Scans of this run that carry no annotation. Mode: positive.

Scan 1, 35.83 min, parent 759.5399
222.087 → 17
281.046 → 100
282.050 → 29
326.965 → 21
327.971 → 21
342.006 → 53
355.079 → 21
416.042 → 70
504.095 → 13
504.120 → 38

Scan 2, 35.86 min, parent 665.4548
148.032 → 17
335.260 → 13
409.222 → 7
440.204 → 34
477.353 → 8
493.344 → 15
507.341 → 100

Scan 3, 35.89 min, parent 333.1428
91.055 → 31
92.059 → 44
98.987 → 16
240.275 → 62
241.282 → 100
259.147 → 52

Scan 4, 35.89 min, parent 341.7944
80.949 → 98
152.059 → 24
153.075 → 24
165.061 → 50
265.065 → 63
285.273 → 33
296.195 → 100

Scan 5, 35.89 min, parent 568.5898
283.264 → 36
284.294 → 86
311.293 → 100
312.326 → 38
330.330 → 4

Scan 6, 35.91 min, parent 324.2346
201.045 → 43
279.089 → 100

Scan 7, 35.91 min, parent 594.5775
82.942 → 12
283.270 → 51
311.304 → 24
338.332 → 100

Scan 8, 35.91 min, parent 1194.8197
563.228 → 20
619.290 → 27
729.269 → 45
731.408 → 56
841.427 → 100
897.504 → 8
953.568 → 17

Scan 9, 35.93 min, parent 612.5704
73.052 → 4
147.067 → 8
221.070 → 7
221.087 → 15
222.086 → 14
223.077 → 19
249.989 → 5
250.968 → 16
251.982 → 5
266.997 → 23
267.996 → 21
268.017 → 4
268.995 → 50
281.050 → 26
282.053 → 12
283.042 → 32
297.090 → 10
311.291 → 6
327.977 → 5
328.964 → 15
355.067 → 49
356.067 → 33
357.072 → 100
386.954 → 5
400.976 → 8
402.984 → 34
416.033 → 5
612.563 → 16

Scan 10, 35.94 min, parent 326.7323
98.986 → 100
151.052 → 11
152.062 → 77
153.070 → 53
215.026 → 13
228.089 → 14

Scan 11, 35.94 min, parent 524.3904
75.046 → 100

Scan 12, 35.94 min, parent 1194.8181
219.171 → 6
563.225 → 4
563.244 → 3
619.274 → 14
675.341 → 29
729.260 → 2
729.286 → 8
729.325 → 6
731.383 → 3
731.443 → 3
785.324 → 2
841.431 → 10
897.464 → 2
1194.829 → 100

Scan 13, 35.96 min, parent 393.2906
71.087 → 4
121.027 → 7
122.029 → 6
149.024 → 100
150.027 → 90
151.030 → 59
167.034 → 5
168.037 → 5
169.042 → 4

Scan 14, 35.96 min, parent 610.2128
73.049 → 9
147.066 → 10
221.085 → 26
250.967 → 5
265.023 → 5
266.998 → 46
281.050 → 29
326.963 → 11
355.070 → 100
384.951 → 6
400.981 → 28
415.035 → 6

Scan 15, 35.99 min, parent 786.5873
311.293 → 75
378.729 → 3
495.435 → 4
668.514 → 3
728.466 → 3
769.519 → 3
769.545 → 9
769.590 → 7
786.598 → 100

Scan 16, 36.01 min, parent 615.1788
221.087 → 14
222.086 → 14
223.080 → 21
224.081 → 10
268.004 → 16
268.988 → 12
269.000 → 14
269.989 → 15
270.997 → 25
271.986 → 16
283.050 → 21
284.051 → 15
355.072 → 18
356.078 → 35
357.059 → 36
357.081 → 15
357.092 → 10
358.062 → 68
358.079 → 20
359.066 → 48
360.054 → 17
360.076 → 37
376.098 → 10
401.991 → 10
405.980 → 14
420.030 → 16
582.114 → 15
615.184 → 100

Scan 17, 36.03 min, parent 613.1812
73.049 → 14
147.065 → 11
149.058 → 9
221.081 → 12
221.099 → 8
223.080 → 20
267.002 → 28
268.004 → 22
268.998 → 32
269.989 → 15
270.003 → 8
281.053 → 22
282.047 → 11
282.063 → 10
283.046 → 19
327.966 → 14
329.961 → 8
355.073 → 32
356.067 → 62
357.067 → 84
358.071 → 75
374.086 → 6
400.987 → 9
402.970 → 16
402.991 → 6
403.981 → 24
417.025 → 11
613.184 → 100

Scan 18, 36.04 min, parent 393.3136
71.087 → 15
121.024 → 9
149.023 → 67
150.026 → 100
151.029 → 89
168.035 → 8
169.041 → 6
281.169 → 39
322.245 → 15

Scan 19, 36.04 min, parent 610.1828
73.049 → 7
147.065 → 9
221.084 → 28
250.969 → 5
266.999 → 43
281.050 → 34
326.964 → 10
355.070 → 100
384.954 → 4
400.983 → 23
415.034 → 12
577.127 → 5
610.183 → 56

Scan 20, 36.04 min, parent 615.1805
73.052 → 5
75.046 → 5
221.084 → 17
222.082 → 25
223.080 → 19
224.077 → 6
267.006 → 7
269.002 → 9
269.999 → 9
270.995 → 22
283.058 → 7
284.045 → 34
355.072 → 8
356.063 → 37
357.066 → 25
358.048 → 12
358.067 → 5
358.080 → 16
359.058 → 15
359.069 → 28
360.051 → 13
360.066 → 5
360.074 → 13
402.982 → 16
403.983 → 7
404.988 → 5
582.086 → 6
615.183 → 100

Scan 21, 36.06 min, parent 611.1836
73.048 → 12
147.064 → 11
221.084 → 33
222.084 → 17
266.999 → 39
267.999 → 28
281.049 → 24
282.053 → 23
326.964 → 7
327.964 → 6
355.071 → 56
356.072 → 100
400.984 → 11
401.983 → 25
416.045 → 8
490.054 → 5
611.180 → 70

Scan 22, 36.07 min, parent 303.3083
88.076 → 24
102.088 → 5
106.089 → 16
285.303 → 26
303.304 → 100

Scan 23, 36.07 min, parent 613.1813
73.048 → 11
147.062 → 11
148.066 → 7
149.057 → 6
221.090 → 11
222.086 → 19
223.083 → 7
266.994 → 19
267.999 → 26
269.001 → 23
269.996 → 22
281.045 → 12
282.055 → 18
283.053 → 20
355.071 → 23
356.072 → 50
357.070 → 62
358.070 → 51
358.098 → 8
387.957 → 12
401.986 → 16
402.986 → 15
403.983 → 20
417.039 → 6
418.018 → 6
418.036 → 10
580.136 → 9
613.176 → 100

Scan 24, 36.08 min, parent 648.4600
235.046 → 7
235.061 → 2
348.165 → 8
348.188 → 14
648.456 → 100

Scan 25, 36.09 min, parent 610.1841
73.049 → 9
147.065 → 12
207.032 → 4
221.084 → 30
250.969 → 5
265.018 → 7
266.999 → 43
281.050 → 40
326.965 → 12
355.069 → 100
400.983 → 25
415.033 → 9
489.056 → 5
610.183 → 53

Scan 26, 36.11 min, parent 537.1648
73.048 → 5
147.066 → 21
148.070 → 4
207.032 → 7
208.033 → 5
222.089 → 10
248.987 → 6
265.022 → 14
266.022 → 18
281.052 → 79
281.295 → 7
282.052 → 100
282.277 → 27
299.307 → 9
326.964 → 18
327.968 → 21
342.013 → 4
342.033 → 5
415.041 → 13
416.032 → 19
504.096 → 22
504.117 → 15
520.149 → 21
537.173 → 22

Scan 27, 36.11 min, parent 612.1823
73.049 → 11
147.065 → 10
221.084 → 24
222.083 → 7
223.083 → 13
250.969 → 8
266.998 → 41
268.003 → 12
268.996 → 32
281.046 → 29
282.052 → 14
283.048 → 23
326.966 → 4
327.966 → 5
328.961 → 6
355.067 → 55
356.067 → 34
357.066 → 97
386.945 → 6
400.984 → 10
401.983 → 5
402.983 → 25
415.021 → 4
416.035 → 4
417.032 → 11
491.048 → 7
612.182 → 100

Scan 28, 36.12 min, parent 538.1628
73.048 → 7
147.065 → 36
148.065 → 9
149.070 → 8
207.028 → 8
208.034 → 8
209.035 → 9
221.093 → 9
223.068 → 7
223.085 → 6
266.021 → 12
267.019 → 13
281.053 → 90
281.293 → 10
282.052 → 36
282.279 → 25
283.050 → 100
283.281 → 10
299.061 → 7
326.969 → 27
328.966 → 38
343.019 → 7
343.030 → 7
416.032 → 8
417.033 → 49
505.109 → 46
521.142 → 28
538.162 → 23

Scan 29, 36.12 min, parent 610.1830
73.048 → 9
147.066 → 10
221.084 → 31
250.967 → 6
265.019 → 5
266.999 → 49
281.052 → 34
326.967 → 11
355.070 → 100
371.104 → 5
384.946 → 9
400.984 → 25
415.034 → 10
489.062 → 5
577.124 → 4
610.183 → 52

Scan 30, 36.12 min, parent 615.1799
73.047 → 11
74.047 → 9
75.047 → 24
147.071 → 12
148.066 → 15
221.086 → 48
223.073 → 11
224.086 → 11
267.013 → 25
267.999 → 10
269.001 → 8
269.013 → 4
270.003 → 12
270.990 → 25
272.000 → 17
281.059 → 17
283.045 → 13
284.048 → 25
285.051 → 21
356.076 → 14
357.069 → 29
358.074 → 100
359.073 → 50
360.063 → 62
360.078 → 10
376.097 → 10
384.946 → 5
404.985 → 20

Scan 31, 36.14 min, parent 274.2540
57.074 → 4
70.067 → 7
77.042 → 8
88.077 → 13
102.093 → 7
106.088 → 9
171.032 → 8
173.049 → 8
201.047 → 100
256.263 → 27

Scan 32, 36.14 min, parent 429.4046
261.257 → 8
303.310 → 9
321.295 → 5
321.315 → 7
321.333 → 5
338.339 → 100

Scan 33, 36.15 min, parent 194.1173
50.017 → 7
51.025 → 6
58.069 → 18
77.041 → 54
79.057 → 10
80.052 → 6
107.051 → 90
135.045 → 100
152.066 → 12
179.083 → 4
194.115 → 61

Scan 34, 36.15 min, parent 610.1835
73.049 → 9
147.065 → 12
221.085 → 32
250.967 → 4
265.020 → 5
266.999 → 52
281.050 → 39
326.963 → 13
355.069 → 100
371.099 → 5
400.984 → 28
415.033 → 10
489.056 → 6
577.125 → 5
610.183 → 58

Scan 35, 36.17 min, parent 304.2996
58.067 → 10
65.042 → 11
91.054 → 40
176.071 → 5
212.240 → 41
268.224 → 3
304.297 → 100

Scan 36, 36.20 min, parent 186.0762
55.059 → 20
57.072 → 31
57.940 → 62
58.941 → 21
58.948 → 10
72.086 → 46
84.088 → 100
98.964 → 20
122.062 → 60
126.089 → 77
128.070 → 23
140.140 → 89
156.074 → 34
171.096 → 53

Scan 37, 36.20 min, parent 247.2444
83.068 → 5
107.063 → 10
124.087 → 100
148.087 → 24
165.108 → 4
247.248 → 45

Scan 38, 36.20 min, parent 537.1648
73.049 → 6
147.064 → 21
148.069 → 8
207.031 → 8
208.032 → 5
221.083 → 6
222.087 → 5
248.988 → 8
249.990 → 8
265.018 → 14
266.024 → 13
281.051 → 71
281.294 → 4
282.053 → 100
282.280 → 19
325.986 → 5
326.971 → 19
327.967 → 33
341.024 → 14
342.016 → 6
342.033 → 6
400.005 → 5
415.038 → 10
416.034 → 38
503.129 → 6
504.114 → 32
520.148 → 17
537.164 → 5

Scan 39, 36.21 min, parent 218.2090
55.065 → 6
70.069 → 10
84.082 → 17
128.105 → 11
152.110 → 8
156.101 → 14
182.117 → 7
200.126 → 100

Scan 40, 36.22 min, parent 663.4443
327.081 → 4
383.142 → 6
383.150 → 6
439.210 → 2
439.223 → 7
495.257 → 15
495.271 → 28
551.309 → 13
551.332 → 8
551.353 → 4
607.384 → 50
663.440 → 100

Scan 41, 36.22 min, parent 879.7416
275.243 → 100
339.280 → 28

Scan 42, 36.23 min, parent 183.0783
56.945 → 21
80.975 → 40
89.041 → 15
97.974 → 18
98.985 → 57
115.055 → 100
127.051 → 13
140.048 → 9
167.055 → 10
168.066 → 16
168.075 → 16

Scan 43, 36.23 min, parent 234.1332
70.066 → 5
80.949 → 15
84.079 → 39
198.111 → 48
216.112 → 42
216.126 → 71
234.129 → 100

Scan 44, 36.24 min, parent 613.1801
73.048 → 6
147.065 → 5
148.064 → 5
149.063 → 7
221.083 → 21
222.079 → 12
223.081 → 10
250.967 → 5
267.004 → 12
267.999 → 19
268.994 → 18
269.999 → 10
281.050 → 10
282.052 → 13
283.045 → 12
283.066 → 4
284.044 → 11
329.960 → 6
355.068 → 13
356.070 → 46
357.063 → 44
358.067 → 54
374.096 → 4
401.982 → 10
402.978 → 6
403.975 → 18
418.020 → 10
613.182 → 100

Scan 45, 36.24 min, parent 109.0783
50.020 → 10
65.042 → 9
66.046 → 27
67.047 → 50
80.047 → 8
92.047 → 17
93.054 → 100
106.069 → 14
107.061 → 5

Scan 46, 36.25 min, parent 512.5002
102.095 → 6
256.256 → 3
256.269 → 15
283.253 → 8
283.266 → 48
512.508 → 100

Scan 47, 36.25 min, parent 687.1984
207.018 → 3
221.082 → 43
223.087 → 7
267.010 → 8
267.983 → 4
281.071 → 8
341.016 → 35
342.014 → 9
342.022 → 20
356.062 → 14
430.092 → 20
431.087 → 7
432.059 → 5
432.090 → 25
687.198 → 100

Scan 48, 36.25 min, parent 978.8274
599.500 → 68
879.712 → 60
879.751 → 100
897.730 → 8
897.762 → 4
933.732 → 4
933.765 → 12

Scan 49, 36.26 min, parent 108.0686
50.019 → 15
51.026 → 16
52.035 → 7
53.042 → 11
54.037 → 5
64.033 → 8
65.041 → 57
66.048 → 25
67.045 → 7
67.058 → 29
78.036 → 31
79.055 → 21
80.048 → 32
92.051 → 46
93.057 → 100
106.060 → 7
106.067 → 5

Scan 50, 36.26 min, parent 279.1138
77.040 → 5
121.029 → 11
149.024 → 100
173.052 → 9
201.046 → 47

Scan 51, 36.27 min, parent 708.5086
383.155 → 5
439.209 → 7
495.263 → 31
495.286 → 6
551.324 → 42
551.359 → 5
607.330 → 5
607.378 → 21
607.410 → 14
663.441 → 100
663.501 → 7

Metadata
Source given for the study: vinegar
Acquired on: Agilent 5977B,  TripleTOF5600
Sample: material: commercial vinegar
Study: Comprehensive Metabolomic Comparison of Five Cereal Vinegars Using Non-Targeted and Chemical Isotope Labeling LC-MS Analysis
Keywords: GC-MS, LC-MS
MassIVE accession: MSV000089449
